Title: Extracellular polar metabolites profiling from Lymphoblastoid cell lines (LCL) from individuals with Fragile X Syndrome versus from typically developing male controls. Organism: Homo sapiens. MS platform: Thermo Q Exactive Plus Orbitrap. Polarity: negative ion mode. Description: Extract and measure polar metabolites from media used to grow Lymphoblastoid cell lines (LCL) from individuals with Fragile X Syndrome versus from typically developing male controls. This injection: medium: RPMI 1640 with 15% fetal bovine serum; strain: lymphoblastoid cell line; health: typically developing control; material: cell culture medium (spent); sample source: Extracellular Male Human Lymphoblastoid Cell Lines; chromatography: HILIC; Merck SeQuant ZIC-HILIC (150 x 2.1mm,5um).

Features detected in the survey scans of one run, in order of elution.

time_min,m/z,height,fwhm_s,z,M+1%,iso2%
9.36,166.061,9.6e4,17,-,-,-
9.36,178.061,8.6e4,16,-,-,-
9.36,522.991,7.8e4,10,1,40,36
9.36,89.013,7.3e4,17,-,-,-
9.36,193.072,7.2e4,13,-,-,-
9.36,140.045,6.6e4,19,-,-,-
9.36,118.003,6.3e4,12,-,-,-
9.36,227.105,5.5e4,3,-,-,-
9.36,223.073,5.2e4,17,-,-,-
9.36,176.057,5.2e4,10,-,-,-
9.36,141.066,4.8e4,16,-,-,-
9.36,544.987,6.2e4,9,1,19,24
9.38,133.051,4.8e5,17,-,-,-
9.38,130.040,4.2e5,17,-,-,-
9.38,186.078,3.5e5,17,-,-,-
9.38,172.062,2.3e5,17,-,-,-
9.38,198.078,2.2e5,17,-,-,-
9.38,200.949,2.1e5,12,-,-,-
9.38,144.056,2.1e5,17,-,-,-
9.38,177.077,1.8e5,17,-,-,-
9.38,146.035,1.6e5,19,-,-,-
9.38,119.024,1.4e5,17,-,-,-
9.38,116.024,1.4e5,12,-,-,-
9.38,210.078,1.4e5,15,-,-,-
9.38,214.073,1.3e5,12,-,-,-
9.38,523.006,1.3e5,6,1,15,11
9.38,201.078,1.3e5,17,-,-,-
9.38,183.067,1.3e5,17,-,-,-
9.38,164.046,1.2e5,15,-,-,-
9.38,213.089,1.1e5,17,-,-,-
9.38,278.997,1.1e5,12,1,10,-
9.38,174.078,1.0e5,13,-,-,-
9.38,174.066,9.6e4,10,-,-,-
9.38,156.056,9.4e4,13,-,-,-
9.38,161.082,9.4e4,16,-,-,-
9.38,211.073,8.1e4,17,-,-,-
9.38,199.062,8.0e4,16,-,-,-
9.38,158.071,7.9e4,12,-,-,-
9.38,158.035,7.4e4,6,-,-,-
9.38,253.987,7.4e4,11,-,-,-
9.38,169.051,7.3e4,16,-,-,-
9.38,172.051,7.0e4,10,-,-,-
9.38,182.046,6.9e4,16,-,-,-
9.38,501.010,6.4e4,8,1,33,29
9.38,176.082,5.8e4,9,-,-,-
9.38,318.989,4.9e4,10,-,-,-
9.39,501.024,2.5e5,8,1,16,15
9.39,534.961,1.4e5,9,1,34,63
9.39,239.027,5.4e4,12,-,-,-
9.41,252.942,2.6e5,12,-,-,-
9.41,244.939,1.8e5,10,-,-,-
9.41,100.932,1.2e5,12,-,-,-
9.41,135.030,7.3e4,7,-,-,-
9.41,117.996,7.1e4,12,-,-,-
9.41,229.084,7.0e4,10,-,-,-
9.41,240.089,6.6e4,8,-,-,-
9.41,224.094,5.9e4,6,-,-,-
9.41,233.078,5.2e4,10,-,-,-
9.41,115.902,5.2e4,6,-,-,-
9.41,222.078,4.6e4,6,-,-,-
9.43,151.984,4.4e5,12,-,-,-
9.43,185.932,3.6e5,9,-,-,-
9.43,132.905,3.3e5,9,-,-,-
9.43,141.959,2.5e5,9,-,-,-
9.43,276.942,1.3e5,9,1,22,-
9.43,240.015,1.2e5,7,-,-,-
9.43,74.006,9.5e4,13,-,-,-
9.43,251.944,7.3e4,12,-,-,-
9.43,294.952,6.4e4,9,-,-,-
9.43,201.948,5.2e4,7,-,-,-
9.43,258.931,4.6e4,9,-,-,-
9.44,251.910,2.6e5,8,-,-,-
9.44,338.942,2.5e5,7,-,-,-
9.46,358.976,2.2e5,6,-,-,-
9.46,193.035,1.4e5,32,-,-,-
9.46,380.958,8.2e4,4,-,-,-
9.46,166.017,5.7e4,9,-,-,-
9.46,358.963,5.7e4,6,-,-,-
9.46,261.029,5.3e4,12,-,-,-
9.48,274.873,2.2e5,3,-,-,-
9.48,191.019,1.4e5,7,-,-,-
9.48,124.006,9.2e4,9,-,-,-
9.48,196.062,7.6e4,7,-,-,-
9.48,456.954,6.4e4,4,-,-,-
9.48,216.853,6.2e4,13,-,-,-
9.48,242.104,5.2e4,10,-,-,-
9.48,336.994,3.6e5,6,1,5,11
9.50,176.071,6.5e4,51,-,-,-
9.50,210.007,5.0e4,12,-,-,-
9.50,392.914,5.0e4,12,-,-,-
9.51,296.820,2.7e5,4,1,31,5
9.55,91.029,2.9e5,6,-,-,-
9.55,121.028,2.8e5,32,-,-,-
9.58,176.926,8.8e4,6,-,-,-
9.58,103.002,8.1e4,13,-,-,-
9.58,214.879,4.7e4,7,-,-,-
9.60,96.972,3.5e5,10,-,-,-
9.60,174.946,2.3e5,59,-,-,-
9.60,136.890,1.8e5,4,-,-,-
9.60,163.024,1.2e5,20,-,-,-
